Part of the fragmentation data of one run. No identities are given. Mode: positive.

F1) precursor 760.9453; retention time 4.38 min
pk 464.2815 100
pk 522.2859 52
pk 465.2847 28
pk 504.2740 24
pk 486.2627 21
pk 523.2858 16
pk 482.2921 15
pk 466.2834 10
pk 505.2803 8
pk 462.2686 7
pk 487.2713 6
pk 524.2834 5
pk 483.2969 4
pk 339.2674 3
pk 148.0042 3
pk 500.2961 2
pk 463.2668 2
pk 467.2879 2
pk 488.2684 2
pk 506.2785 2
pk 525.2860 2
pk 126.0187 2

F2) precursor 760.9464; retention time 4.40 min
pk 464.2814 100
pk 522.2850 58
pk 465.2845 29
pk 504.2739 25
pk 486.2645 23
pk 523.2881 20
pk 482.2899 13
pk 487.2678 8
pk 505.2758 8
pk 466.2834 7
pk 524.2833 6
pk 483.2966 3
pk 500.2994 3
pk 462.2655 3
pk 339.2668 3
pk 506.2831 3
pk 148.0019 2
pk 488.2692 2
pk 208.0639 2
pk 463.2706 2
pk 201.1628 2
pk 480.2847 2

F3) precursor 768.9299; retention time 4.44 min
pk 464.2799 100
pk 465.2854 28
pk 522.2812 16
pk 502.2244 8
pk 466.2799 8
pk 482.2942 6
pk 504.2770 6
pk 523.2945 5
pk 486.2610 4
pk 339.2648 4
pk 487.2709 3
pk 208.0629 3
pk 483.2888 3
pk 175.1474 3
pk 126.0201 2
pk 467.2848 2
pk 503.2212 2
pk 215.1727 2
pk 500.2866 2
pk 524.2839 2
pk 544.2690 2
pk 189.1643 2

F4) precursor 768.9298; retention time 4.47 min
pk 464.2809 100
pk 465.2821 29
pk 522.2864 20
pk 466.2820 9
pk 486.2602 8
pk 482.2923 7
pk 339.2633 7
pk 504.2701 6
pk 208.0625 5
pk 502.2291 5
pk 483.2855 5
pk 523.2880 4
pk 464.1751 4
pk 215.1798 3
pk 503.2371 3
pk 467.2820 3
pk 201.1664 3
pk 274.1021 3
pk 382.2132 3
pk 520.2476 2
pk 505.2776 2
pk 321.2526 2

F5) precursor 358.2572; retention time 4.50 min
pk 358.2575 100
pk 95.0853 85
pk 137.1324 73
pk 155.1460 41
pk 138.1373 19
pk 144.1029 17
pk 96.0902 12
pk 156.1362 8
pk 284.1252 7
pk 182.1345 7
pk 96.0687 7
pk 299.1813 7
pk 95.0582 6
pk 356.2069 6
pk 146.0973 6
pk 218.0988 6
pk 179.1270 6
pk 221.0979 5
pk 285.2377 5
pk 109.0606 5
pk 129.0599 5
pk 144.0785 5

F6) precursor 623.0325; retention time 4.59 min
pk 623.0315 100
pk 540.0055 92
pk 477.9886 35
pk 558.0161 29
pk 475.9952 19
pk 393.9692 19
pk 455.9868 19
pk 413.9757 13
pk 415.9694 11
pk 541.0095 11
pk 331.9518 10
pk 351.9608 8
pk 289.9418 6
pk 457.9843 6
pk 478.9817 5
pk 287.9448 4
pk 353.9544 4
pk 291.9412 4
pk 395.9657 4
pk 333.9480 4
pk 290.9289 4
pk 329.9588 4

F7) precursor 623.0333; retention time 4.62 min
pk 623.0324 100
pk 540.0060 93
pk 477.9897 37
pk 558.0186 29
pk 393.9703 21
pk 475.9918 21
pk 455.9873 18
pk 413.9774 12
pk 415.9743 11
pk 541.0048 11
pk 331.9511 10
pk 351.9612 7
pk 289.9437 6
pk 457.9845 5
pk 478.9900 5
pk 353.9554 5
pk 287.9470 4
pk 290.9298 4
pk 373.9653 4
pk 395.9666 4
pk 291.9371 4
pk 559.0228 4

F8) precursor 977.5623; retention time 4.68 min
pk 464.2804 100
pk 478.2588 90
pk 479.2633 26
pk 465.2824 24
pk 353.2479 12
pk 482.2927 9
pk 480.2676 9
pk 466.2834 7
pk 335.2357 7
pk 460.2494 5
pk 339.2689 4
pk 126.0244 4
pk 208.0636 3
pk 500.3023 3
pk 354.2471 3
pk 336.2451 2
pk 464.1620 2
pk 465.1989 2
pk 483.3036 2
pk 481.2632 2
pk 382.1929 2
pk 201.1638 2

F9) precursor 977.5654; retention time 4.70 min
pk 464.2832 100
pk 478.2623 85
pk 479.2628 24
pk 465.2853 23
pk 482.2942 10
pk 353.2440 10
pk 480.2643 8
pk 335.2344 7
pk 460.2546 7
pk 339.2659 5
pk 354.2509 4
pk 466.2867 4
pk 208.0662 4
pk 201.1681 3
pk 126.0215 3
pk 339.2298 3
pk 500.2976 2
pk 466.2416 2
pk 215.1747 2
pk 500.2547 2
pk 483.3006 2
pk 342.1692 2

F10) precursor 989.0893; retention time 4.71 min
pk 464.2809 100
pk 478.2602 55
pk 482.2917 42
pk 465.2845 27
pk 500.3028 23
pk 479.2694 19
pk 522.2862 17
pk 483.2984 16
pk 466.2818 13
pk 501.3090 9
pk 488.2954 8
pk 523.2880 5
pk 480.2542 4
pk 502.3102 4
pk 484.2943 4
pk 465.1782 3
pk 467.2809 3
pk 302.1399 3
pk 412.2928 3
pk 977.5558 2
pk 481.2680 2
pk 430.2968 2

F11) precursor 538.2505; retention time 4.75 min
pk 538.2516 100
pk 520.2374 20
pk 456.3414 13
pk 521.2464 11
pk 502.2246 10
pk 438.3292 9
pk 457.3636 7
pk 536.3894 7
pk 536.2961 6
pk 161.1248 5
pk 475.3199 5
pk 353.2497 5
pk 241.1970 4
pk 335.2361 4
pk 147.9964 4
pk 309.2395 4
pk 123.0498 4
pk 184.0739 4
pk 147.1221 4
pk 459.3070 4
pk 478.2645 4
pk 248.1062 4

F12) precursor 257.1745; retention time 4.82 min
pk 109.1035 100
pk 127.1092 12
pk 225.0489 12
pk 133.1025 10
pk 143.0943 9
pk 238.1563 9
pk 110.1044 9
pk 135.0904 8
pk 156.0964 8
pk 128.1150 8
pk 211.0693 7
pk 186.1462 7
pk 240.1903 7
pk 173.1145 6
pk 108.0927 6
pk 185.0959 6
pk 109.0617 6
pk 111.0842 6
pk 114.0596 6
pk 202.1474 6
pk 163.1165 5

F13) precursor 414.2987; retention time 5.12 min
pk 215.1818 100
pk 339.2677 96
pk 213.1673 90
pk 161.1332 88
pk 201.1639 86
pk 185.1335 81
pk 187.1472 76
pk 211.1478 75
pk 109.1042 74
pk 121.0995 72
pk 199.1459 67
pk 147.1176 67
pk 159.1168 65
pk 135.1178 62
pk 133.1002 61
pk 321.2525 61
pk 145.1022 59
pk 229.1931 58
pk 149.1359 58
pk 119.0876 56
pk 173.1348 55
pk 253.1923 55

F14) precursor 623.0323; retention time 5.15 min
pk 540.0071 100
pk 623.0334 95
pk 477.9868 42
pk 558.0187 38
pk 475.9939 27
pk 393.9699 23
pk 455.9826 20
pk 413.9786 16
pk 415.9715 15
pk 541.0055 13
pk 351.9614 11
pk 331.9514 11
pk 289.9449 9
pk 478.9814 7
pk 457.9784 6
pk 620.3625 6
pk 291.9374 5
pk 287.9513 5
pk 269.9333 5
pk 329.9590 5
pk 391.9721 5
pk 373.9647 4

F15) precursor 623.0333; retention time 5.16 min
pk 540.0073 100
pk 623.0317 90
pk 477.9893 44
pk 558.0167 34
pk 475.9954 25
pk 393.9706 22
pk 455.9879 21
pk 415.9696 13
pk 413.9750 13
pk 331.9548 12
pk 541.0051 12
pk 351.9573 9
pk 289.9437 7
pk 457.9798 7
pk 353.9573 6
pk 329.9543 6
pk 269.9375 5
pk 411.9826 5
pk 349.9641 5
pk 287.9477 5
pk 245.9393 5
pk 478.9919 4

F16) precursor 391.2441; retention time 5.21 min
pk 149.0220 100
pk 255.2087 14
pk 131.0880 12
pk 355.2611 11
pk 150.0227 10
pk 209.0955 10
pk 225.1656 9
pk 148.9948 9
pk 346.3338 9
pk 215.1806 9
pk 143.0914 9
pk 199.1333 9
pk 217.1921 8
pk 254.1702 8
pk 229.1600 7
pk 356.3024 7
pk 213.1639 7
pk 229.1915 7
pk 167.0345 7
pk 349.0374 7
pk 111.0498 7
pk 201.1601 7

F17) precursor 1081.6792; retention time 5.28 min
pk 504.3134 100
pk 506.3276 99
pk 505.3168 32
pk 507.3311 30
pk 522.3223 16
pk 562.3154 12
pk 524.3352 12
pk 564.3306 10
pk 508.3277 9
pk 523.3236 5
pk 540.3337 5
pk 563.3222 4
pk 546.3247 4
pk 525.3373 4
pk 544.3046 4
pk 565.3314 3
pk 526.3011 3
pk 528.3091 3
pk 379.2980 2
pk 542.3458 2
pk 201.1629 2
pk 547.3199 2

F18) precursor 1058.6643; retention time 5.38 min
pk 506.3278 100
pk 507.3310 34
pk 504.3122 11
pk 524.3381 11
pk 508.3322 10
pk 459.3455 5
pk 441.3290 5
pk 505.3164 3
pk 525.3422 3
pk 539.3033 2
pk 481.3006 2
pk 509.3302 2
pk 542.3402 2
pk 381.3177 2
pk 460.3476 2
pk 522.3229 2
pk 442.3359 2
pk 564.3315 1
pk 526.3417 1
pk 463.2827 1
pk 201.1648 1
pk 383.3239 1

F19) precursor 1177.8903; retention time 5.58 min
pk 357.2772 100
pk 358.2832 24
pk 375.2882 14
pk 339.2668 5
pk 376.2882 3
pk 359.2859 3
pk 215.1757 2
pk 243.2078 1
pk 785.6123 1

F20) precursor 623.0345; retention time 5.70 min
pk 540.0043 100
pk 623.0308 95
pk 477.9868 40
pk 558.0162 35
pk 393.9716 23
pk 475.9952 22
pk 455.9894 21
pk 331.9561 13
pk 541.0056 13
pk 415.9754 13
pk 413.9742 10
pk 457.9888 9
pk 351.9606 8
pk 373.9631 7
pk 290.9273 6
pk 539.9084 6
pk 289.9429 6
pk 559.0076 6
pk 125.9928 5
pk 395.9647 5
pk 269.9323 5
pk 411.9859 4

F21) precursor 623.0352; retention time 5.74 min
pk 540.0062 100
pk 623.0333 92
pk 477.9874 43
pk 558.0168 33
pk 393.9687 24
pk 455.9874 21
pk 475.9941 20
pk 413.9736 18
pk 541.0122 12
pk 351.9610 10
pk 331.9545 9
pk 415.9714 9
pk 457.9812 6
pk 289.9413 6
pk 290.9261 5
pk 373.9622 5
pk 559.0241 4
pk 349.9603 4
pk 269.9380 4
pk 456.9922 4
pk 494.0022 4
pk 267.9424 4

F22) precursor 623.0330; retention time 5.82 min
pk 623.0325 100
pk 540.0086 98
pk 477.9851 38
pk 558.0178 36
pk 475.9933 27
pk 393.9739 22
pk 455.9851 22
pk 331.9535 18
pk 415.9703 17
pk 413.9750 17
pk 541.0081 13
pk 351.9576 9
pk 289.9429 8
pk 478.9772 7
pk 287.9456 7
pk 329.9558 7
pk 539.9120 7
pk 291.9372 7
pk 353.9522 6
pk 457.9951 6
pk 395.9666 6
pk 125.9923 5

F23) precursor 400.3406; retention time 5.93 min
pk 400.3367 100
pk 144.1001 26
pk 341.2693 24
pk 107.0884 11
pk 144.0674 11
pk 239.2371 11
pk 310.3034 8
pk 365.3248 8
pk 342.2583 7
pk 215.1769 7
pk 189.1594 7
pk 121.0985 7
pk 283.2611 7
pk 126.0569 7
pk 119.0928 6
pk 95.0854 6
pk 341.1864 6
pk 231.1375 6
pk 255.2139 6
pk 366.3257 6
pk 183.0963 6
pk 131.0885 6

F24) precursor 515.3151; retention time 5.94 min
pk 459.2462 100
pk 104.1072 18
pk 313.2720 14
pk 146.9809 11
pk 460.2515 6
pk 216.0620 4
pk 365.3253 3
pk 282.2807 3
pk 464.2839 2
pk 478.3237 2
pk 463.2666 2
pk 415.2175 2
pk 314.2685 2
pk 184.0766 2
pk 161.1343 1
pk 164.9945 1
pk 457.2538 1
pk 462.2689 1
pk 176.9926 1

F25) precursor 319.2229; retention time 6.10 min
pk 317.3000 100
pk 136.1025 19
pk 316.2646 15
pk 146.0977 14
pk 317.2261 12
pk 119.0632 10
pk 148.1001 9
pk 119.0853 9
pk 274.2430 9
pk 211.1165 8
pk 317.1808 8
pk 281.0674 8
pk 143.0862 8

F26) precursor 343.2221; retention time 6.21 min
pk 105.0344 100
pk 283.2621 92
pk 163.0749 28
pk 200.1193 27
pk 284.2623 24
pk 185.0990 23
pk 202.1313 20
pk 201.1229 18
pk 184.0768 16
pk 327.0827 14
pk 146.0965 14
pk 203.1356 11
pk 161.0990 9
pk 164.0760 9
pk 187.1040 8
pk 113.1057 8
pk 163.0401 7
pk 186.0938 7
pk 193.1174 7
pk 204.0671 7
pk 120.0760 6
pk 174.0894 6

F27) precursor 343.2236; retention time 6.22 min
pk 105.0345 100
pk 283.2587 55
pk 163.0746 43
pk 200.1221 42
pk 202.1369 41
pk 184.0902 24
pk 284.2612 20
pk 201.1173 18
pk 218.1330 13
pk 176.1469 12
pk 185.0958 12
pk 105.0121 11
pk 186.0771 11
pk 203.1407 11
pk 233.0357 10
pk 164.0775 10
pk 127.0337 9
pk 192.1020 8
pk 119.0900 8
pk 186.1041 8
pk 126.0234 8
pk 326.2395 8

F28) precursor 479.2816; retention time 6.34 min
pk 341.3026 100
pk 381.3123 49
pk 310.3081 21
pk 382.3175 10
pk 245.2254 8
pk 175.1114 6
pk 161.0940 5
pk 342.3047 5
pk 161.1322 5
pk 189.1623 4
pk 173.0988 4
pk 133.1015 3
pk 271.2036 3
pk 267.2702 3
pk 155.0126 3
pk 109.1029 3
pk 184.0778 3
pk 216.0608 3
pk 163.1140 3
pk 135.1134 3
pk 149.1316 3
pk 95.0850 3

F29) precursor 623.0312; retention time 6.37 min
pk 540.0046 100
pk 623.0283 91
pk 477.9850 38
pk 558.0164 30
pk 475.9935 26
pk 393.9698 23
pk 455.9873 23
pk 415.9739 19
pk 413.9779 15
pk 541.0119 14
pk 331.9544 9
pk 539.8825 8
pk 329.9524 8
pk 311.9469 6
pk 351.9543 6
pk 287.9465 6
pk 559.0067 6
pk 289.9396 5
pk 373.9474 5
pk 478.9771 5
pk 414.9626 5
pk 269.9386 5

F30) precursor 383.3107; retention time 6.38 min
pk 383.3054 100
pk 380.3567 20
pk 338.3427 19
pk 381.3695 17
pk 95.0831 12
pk 131.0862 11
pk 147.1189 9
pk 197.1315 9
pk 149.1313 9
pk 118.0717 8
pk 161.1317 8
pk 123.0515 8
pk 339.3374 7
pk 142.0748 7
pk 380.2955 6
pk 301.9224 6
pk 145.1078 6
pk 340.3232 6
pk 105.0392 6
pk 301.2942 6
pk 219.1704 5
pk 226.9734 5

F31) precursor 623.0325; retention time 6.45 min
pk 540.0071 100
pk 623.0322 99
pk 477.9889 38
pk 558.0152 33
pk 393.9699 25
pk 475.9988 20
pk 415.9698 17
pk 455.9871 15
pk 541.0087 14
pk 413.9785 14
pk 331.9538 10
pk 125.9922 9
pk 351.9604 8
pk 457.9869 7
pk 329.9566 6
pk 291.9334 6
pk 539.8989 6
pk 289.9474 5
pk 353.9533 5
pk 371.9698 5
pk 559.0058 5
pk 269.9266 5

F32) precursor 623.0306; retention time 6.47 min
pk 623.0287 100
pk 540.0084 95
pk 558.0128 35
pk 477.9883 28
pk 393.9662 23
pk 455.9860 23
pk 475.9962 18
pk 413.9734 14
pk 331.9565 14
pk 541.0028 13
pk 415.9686 10
pk 457.9862 8
pk 289.9424 8
pk 351.9589 7
pk 478.9939 7
pk 287.9453 6
pk 290.9258 6
pk 373.9614 5
pk 125.9938 5
pk 354.9424 5
pk 329.9603 4
pk 245.9366 4

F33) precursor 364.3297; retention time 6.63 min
pk 364.3287 100
pk 139.0747 12
pk 294.3120 6
pk 126.0664 6
pk 336.3370 2
pk 362.3644 2
pk 140.0781 1
pk 322.3145 1
pk 295.3042 1
pk 362.3292 1
pk 124.0530 1
pk 337.3391 1
pk 127.0724 1
pk 185.1310 1
pk 362.3062 1
pk 322.2891 1
pk 112.0813 1

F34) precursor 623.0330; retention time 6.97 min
pk 623.0337 100
pk 540.0052 84
pk 477.9893 31
pk 475.9915 26
pk 558.0164 24
pk 393.9674 22
pk 455.9928 22
pk 413.9815 15
pk 331.9509 14
pk 415.9722 12
pk 351.9594 11
pk 541.0074 9
pk 457.9677 8
pk 333.9424 6
pk 267.9433 6
pk 287.9515 6
pk 289.9446 6
pk 416.9512 6
pk 354.9437 6
pk 142.9426 5
pk 478.9900 5
pk 557.9535 5

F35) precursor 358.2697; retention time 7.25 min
pk 358.2713 100
pk 135.1118 10
pk 109.1029 8
pk 355.1443 7
pk 95.0778 7
pk 223.0162 6
pk 339.2870 6
pk 251.0310 6
pk 356.3487 6
pk 100.0680 5
pk 265.2510 5
pk 185.0651 5
pk 355.2157 5

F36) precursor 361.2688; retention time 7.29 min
pk 361.2692 100
pk 359.2723 13
pk 171.1175 11
pk 107.0889 9
pk 184.0740 9
pk 168.0078 8
pk 129.0911 7
pk 109.0429 7
pk 214.1563 7
pk 245.0008 7
pk 159.1114 7
pk 192.9754 7
pk 141.9613 6
pk 162.9852 6
pk 186.9895 6
pk 358.2853 6

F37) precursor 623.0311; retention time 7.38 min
pk 540.0076 100
pk 623.0308 87
pk 477.9899 45
pk 558.0219 31
pk 393.9703 28
pk 475.9941 22
pk 413.9768 17
pk 415.9756 14
pk 455.9811 13
pk 351.9567 11
pk 541.0123 10
pk 331.9566 10
pk 457.9810 8
pk 333.9452 8
pk 290.9274 7
pk 289.9430 7
pk 539.8974 6
pk 204.9771 6
pk 287.9512 5
pk 125.9883 5
pk 291.9388 5
pk 168.0041 5

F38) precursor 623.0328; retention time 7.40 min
pk 540.0049 100
pk 623.0306 81
pk 477.9876 46
pk 558.0159 39
pk 393.9713 30
pk 475.9946 24
pk 331.9542 15
pk 455.9852 15
pk 415.9720 14
pk 413.9726 14
pk 457.9813 13
pk 541.0170 10
pk 289.9423 8
pk 287.9499 8
pk 269.9415 6
pk 559.0179 6
pk 373.9604 5
pk 478.9885 5
pk 333.9395 5
pk 267.9384 5
pk 351.9598 5
pk 395.9615 5

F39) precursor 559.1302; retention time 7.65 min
pk 559.1301 100
pk 287.0057 7
pk 299.0557 6
pk 224.0692 6
pk 227.0164 6
pk 226.0464 6
pk 301.0605 5
pk 223.0643 5
pk 167.0621 4
pk 357.0627 4
pk 286.0072 4
pk 300.0342 4
pk 225.0475 4
pk 356.0714 3
pk 557.3998 3
pk 225.0760 3
pk 529.3832 3
pk 227.0483 3
pk 113.0638 3
pk 355.0732 3
pk 361.0189 3
pk 556.4568 3

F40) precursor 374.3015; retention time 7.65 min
pk 374.2994 100
pk 164.1538 7
pk 119.0836 6
pk 215.1771 6
pk 285.0177 6
pk 151.1505 5
pk 305.0125 4
pk 145.1038 4
pk 303.0074 4
pk 211.1418 4
pk 109.1053 4
pk 156.1429 4
pk 131.0930 4
pk 173.1314 4
pk 144.0888 3
pk 105.0719 3
pk 243.2116 3

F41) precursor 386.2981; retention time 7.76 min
pk 386.3005 100
pk 327.0770 2
pk 315.2105 1
pk 384.3195 1
pk 104.0649 1
pk 99.0799 1
pk 327.2076 1

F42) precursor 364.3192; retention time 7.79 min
pk 364.3205 100
pk 112.0757 39
pk 346.3167 24
pk 164.1053 9
pk 318.2857 9
pk 149.0182 9
pk 192.1456 8
pk 113.0785 8
pk 133.1084 7
pk 168.0022 6
pk 136.0775 6
pk 158.9569 6
pk 197.1376 6
pk 247.2424 6
pk 131.0913 6
pk 346.2629 5
pk 249.8916 5
pk 141.0592 5
pk 138.0993 5
pk 362.2733 5
pk 347.2974 5
pk 119.0883 4

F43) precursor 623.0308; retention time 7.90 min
pk 623.0302 100
pk 540.0049 73
pk 477.9884 49
pk 558.0132 30
pk 393.9694 29
pk 475.9944 25
pk 455.9860 19
pk 413.9749 18
pk 541.0114 14
pk 351.9517 13
pk 331.9542 12
pk 415.9551 10
pk 415.9852 8
pk 391.9760 7
pk 371.9717 7
pk 478.9641 6
pk 414.9702 6
pk 212.9068 5
pk 269.9422 5
pk 289.9270 5
pk 309.9520 5
pk 226.9783 5

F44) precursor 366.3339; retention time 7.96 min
pk 366.3337 100
pk 348.3222 50
pk 349.3155 12
pk 180.1392 8
pk 173.1339 7
pk 145.1059 7
pk 152.1008 6
pk 136.1237 6
pk 121.0679 6
pk 364.3114 6
pk 147.1211 6
pk 199.1377 5
pk 142.0809 5
pk 321.3242 5
pk 182.0623 5
pk 95.0883 4
pk 149.1369 4
pk 109.0672 4
pk 140.1065 4
pk 126.0977 4
pk 174.1365 4
pk 166.1162 4

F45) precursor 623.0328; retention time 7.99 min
pk 540.0052 100
pk 623.0312 78
pk 477.9864 42
pk 558.0198 27
pk 393.9722 26
pk 455.9893 25
pk 475.9993 23
pk 413.9738 21
pk 415.9699 17
pk 331.9416 11
pk 289.9412 10
pk 478.9811 9
pk 351.9502 9
pk 457.9851 8
pk 621.4258 7
pk 621.4699 7
pk 168.0065 7
pk 292.9222 6
pk 332.9364 6
pk 493.9965 6
pk 309.9546 6
pk 287.9480 6

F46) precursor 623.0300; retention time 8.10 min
pk 540.0031 100
pk 623.0324 87
pk 558.0206 38
pk 477.9908 33
pk 393.9659 27
pk 475.9861 25
pk 455.9838 17
pk 415.9642 15
pk 413.9788 13
pk 331.9519 12
pk 541.0063 11
pk 289.9487 9
pk 353.9520 8
pk 349.9662 7
pk 291.9409 7
pk 329.2467 7
pk 185.9465 7
pk 333.9527 6
pk 354.9525 6
pk 393.9226 6
pk 478.9975 6
pk 274.9331 6

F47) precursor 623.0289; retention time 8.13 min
pk 540.0045 100
pk 623.0325 86
pk 393.9731 42
pk 558.0229 33
pk 477.9845 31
pk 475.9920 18
pk 331.9515 17
pk 413.9809 17
pk 415.9629 15
pk 455.9884 14
pk 289.9435 12
pk 351.9525 12
pk 353.9516 11
pk 395.9684 10
pk 541.0174 9
pk 478.9899 9
pk 416.9614 8
pk 291.9347 8
pk 329.2421 8
pk 352.9421 7
pk 371.9488 7
pk 290.9315 7

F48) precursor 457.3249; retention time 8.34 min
pk 457.3243 100
pk 184.8886 9
pk 95.0862 4
pk 327.1958 4

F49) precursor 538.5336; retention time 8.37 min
pk 538.5305 100
pk 200.9489 13
pk 264.2672 5
pk 256.2684 4
pk 311.2968 4
pk 536.4941 2
pk 283.2645 2
pk 265.2732 2
pk 284.2894 2
pk 184.8859 2
pk 226.9508 2
pk 311.2668 2
pk 535.4100 2
pk 496.2930 1
pk 282.2844 1
pk 132.0858 1
pk 216.9150 1
pk 221.0645 1
pk 96.0811 1
pk 155.0312 1
pk 356.3270 1

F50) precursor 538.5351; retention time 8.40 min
pk 538.5323 100
pk 200.9526 9
pk 264.2640 5
pk 256.2623 5
pk 265.2647 2
pk 311.3014 2
pk 336.9272 2
pk 158.9617 2
pk 536.5128 2
pk 302.2952 1
pk 401.3012 1
pk 184.8920 1
pk 311.2748 1
pk 401.2656 1
pk 257.2719 1
pk 282.2867 1
pk 409.1462 1
pk 214.1048 1
pk 347.8688 1
pk 109.1010 1
pk 168.0471 1
pk 324.8583 1

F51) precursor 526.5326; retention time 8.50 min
pk 526.5317 100
pk 184.0748 4
pk 524.4103 3
pk 523.3918 3
pk 524.5040 2
pk 524.3856 2
pk 184.8733 1
pk 142.9392 1
pk 184.8951 1
pk 320.8714 1
pk 252.8569 1
pk 109.1060 1
pk 505.4057 1
pk 459.3399 1
pk 145.1063 1
pk 383.3019 1
pk 205.0852 1
pk 457.3275 1
pk 386.1818 1

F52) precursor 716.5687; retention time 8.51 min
pk 264.2659 100
pk 184.0723 89
pk 265.2725 27
pk 252.2674 17
pk 378.9119 14
pk 200.9563 13
pk 282.2825 12
pk 518.4942 10
pk 536.5049 9
pk 387.2161 8
pk 518.4692 8
pk 272.2567 8
pk 174.9491 8
pk 716.5781 7
pk 310.8504 6
pk 357.2629 6
pk 714.6713 6
pk 283.2814 6
pk 226.9512 6
pk 185.0609 5
pk 537.5188 5
pk 252.2176 5

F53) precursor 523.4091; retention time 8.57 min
pk 254.2862 100
pk 523.4094 86
pk 521.3886 56
pk 486.2708 38
pk 148.0015 34
pk 455.3434 34
pk 104.1047 27
pk 184.0766 26
pk 256.2650 26
pk 184.8933 24
pk 252.8438 24
pk 489.4093 19
pk 487.2642 19
pk 215.1396 19
pk 269.3069 19
pk 268.3057 18
pk 139.0730 18
pk 457.2959 18
pk 255.2877 16
pk 280.3037 16
pk 120.0620 16
pk 521.3356 16

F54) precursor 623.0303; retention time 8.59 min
pk 623.0291 100
pk 540.0042 87
pk 477.9931 40
pk 475.9978 26
pk 393.9775 24
pk 558.0122 22
pk 455.9864 18
pk 413.9673 18
pk 475.9496 16
pk 331.9560 14
pk 287.9522 13
pk 455.9534 11
pk 351.9534 11
pk 204.9692 10
pk 540.9831 9
pk 289.9337 9
pk 291.9416 9
pk 329.9525 8
pk 621.4761 8
pk 297.2687 8
pk 373.9689 8
pk 248.9732 7

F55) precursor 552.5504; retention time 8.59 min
pk 552.5514 100
pk 264.2643 12
pk 550.6063 11
pk 282.2923 9
pk 549.3979 9
pk 550.3863 8
pk 184.8989 7
pk 133.1026 6
pk 135.1167 6
pk 198.9611 6
pk 517.3925 5
pk 111.1150 5

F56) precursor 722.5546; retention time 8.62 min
pk 722.5572 100
pk 184.0727 18
pk 200.9488 3
pk 542.4960 2
pk 270.9778 1
pk 720.5085 1
pk 543.4857 1
pk 244.9805 1
pk 203.0509 1
pk 158.9566 1
pk 720.4431 1
pk 310.9299 1
pk 560.4708 1
pk 653.3635 1
pk 135.0039 1
pk 305.1472 1
pk 380.8924 1
pk 431.2591 1
pk 350.2357 1
pk 403.2152 1
pk 666.4817 1
pk 720.5938 1

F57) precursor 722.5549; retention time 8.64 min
pk 722.5545 100
pk 184.0750 10
pk 200.9588 3
pk 226.9532 3
pk 184.0315 2
pk 719.4759 1
pk 560.4940 1
pk 378.9188 1
pk 227.9457 1
pk 244.9850 1
pk 185.0769 1
pk 720.5745 1
pk 203.0455 1
pk 216.9271 1
pk 242.9309 1
pk 561.4910 1
pk 310.9283 1
pk 403.1996 1
pk 685.4450 1
pk 216.9096 1
pk 542.4860 1
pk 310.9073 1

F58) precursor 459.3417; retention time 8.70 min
pk 459.3396 100
pk 185.8934 6
pk 457.3470 6
pk 233.0964 6
pk 184.8811 6
pk 420.3703 4
pk 186.1036 3
pk 137.0097 3

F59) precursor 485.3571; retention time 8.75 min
pk 485.3592 100
pk 213.1355 3
pk 175.0408 3
pk 315.1920 3
pk 217.0864 3
pk 300.8935 3
pk 483.3849 3
pk 337.3232 3

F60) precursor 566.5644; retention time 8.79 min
pk 566.5637 100
pk 226.9514 13
pk 158.9668 9
pk 311.2971 5
pk 284.2966 3
pk 564.5560 2
pk 564.4444 2
pk 564.5151 2
pk 135.0023 2
pk 302.2975 2
pk 282.2831 2
pk 158.9362 2
pk 184.8892 2
pk 292.3040 1
pk 140.0739 1
pk 125.0958 1
pk 176.9992 1
pk 135.1167 1
pk 226.8892 1
pk 168.0097 1
pk 200.9506 1

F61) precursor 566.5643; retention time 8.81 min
pk 566.5644 100
pk 226.9540 12
pk 158.9615 10
pk 564.5576 5
pk 284.2975 3
pk 564.4681 3
pk 226.8829 2
pk 237.1900 1
pk 429.3323 1
pk 298.2755 1
pk 311.2965 1
pk 264.2636 1
pk 563.4102 1
pk 283.2626 1
pk 284.2589 1
pk 251.1036 1
pk 226.9134 1
pk 282.2825 1
pk 294.9115 1
pk 483.3492 1

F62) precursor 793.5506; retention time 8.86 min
pk 542.4890 100
pk 184.0749 77
pk 666.4816 77
pk 725.5557 48
pk 667.4880 35
pk 726.5568 22
pk 543.4888 20
pk 226.9530 14
pk 185.0721 14
pk 146.9814 14
pk 216.9210 11
pk 666.3859 11
pk 135.0012 8
pk 668.4890 8
pk 727.5458 7
pk 200.9543 7
pk 668.4478 7
pk 158.9738 6
pk 469.3617 6
pk 543.4186 6
pk 542.3772 5
pk 456.8338 5

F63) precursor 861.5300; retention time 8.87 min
pk 666.4857 100
pk 542.4896 72
pk 725.5564 70
pk 667.4810 44
pk 543.4907 38
pk 726.5588 31
pk 226.9489 28
pk 146.9786 21
pk 666.3945 19
pk 727.5546 17
pk 544.5042 15
pk 413.2785 15
pk 725.4667 14
pk 727.5192 13
pk 216.9207 11
pk 200.9535 10
pk 725.4207 10
pk 414.2632 10
pk 668.4800 10
pk 352.9012 8
pk 520.4928 7
pk 668.3927 7

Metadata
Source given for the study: animalia
Acquired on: maXis
Preparation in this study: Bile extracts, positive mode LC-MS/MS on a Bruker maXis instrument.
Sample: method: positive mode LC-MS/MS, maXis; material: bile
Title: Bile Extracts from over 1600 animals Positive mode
